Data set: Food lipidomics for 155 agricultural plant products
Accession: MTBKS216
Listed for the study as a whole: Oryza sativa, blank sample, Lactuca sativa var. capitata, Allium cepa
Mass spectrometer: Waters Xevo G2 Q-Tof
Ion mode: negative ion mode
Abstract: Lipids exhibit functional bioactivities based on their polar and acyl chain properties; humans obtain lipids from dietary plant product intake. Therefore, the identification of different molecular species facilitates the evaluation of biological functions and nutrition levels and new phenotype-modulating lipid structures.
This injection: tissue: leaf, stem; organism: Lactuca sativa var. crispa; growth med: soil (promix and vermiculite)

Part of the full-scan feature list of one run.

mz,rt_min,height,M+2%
178.843,0.16,1.1e3,-
219.844,0.17,8.7e2,-
176.842,0.22,8.7e2,-
341.109,0.24,5.1e3,-
581.168,0.25,4.8e3,-
481.115,0.26,1.0e3,-
179.056,0.26,3.1e3,-
101.023,0.26,1.6e3,-
113.024,0.26,2.3e3,-
111.010,0.26,9.9e2,-
409.130,0.27,2.0e3,-
143.035,0.27,1.5e3,-
582.174,0.27,1.4e3,-
151.040,0.27,7.9e2,-
112.987,0.27,4.4e3,-
257.082,0.27,2.6e3,-
387.158,0.28,1.4e3,-
161.044,0.28,9.8e2,-
213.093,0.28,8.2e2,-
167.034,0.29,2.4e3,-
145.014,0.29,1.0e3,-
111.007,0.29,8.7e2,-
173.009,0.30,1.0e4,-
142.998,0.30,6.5e3,-
137.023,0.30,3.8e3,-
175.025,0.30,1.5e3,-
129.018,0.30,1.1e3,-
219.052,0.30,8.1e2,-
367.105,0.31,2.1e3,-
347.025,0.31,9.4e2,-
193.050,0.31,9.2e2,-
397.061,0.31,9.1e2,-
366.113,0.31,8.6e2,-
339.055,0.32,2.8e3,-
489.089,0.32,1.8e3,-
439.109,0.33,8.7e2,-
421.210,0.33,9.0e2,-
178.841,0.33,1.7e3,-
180.840,0.34,9.5e2,-
411.157,0.34,9.0e2,-
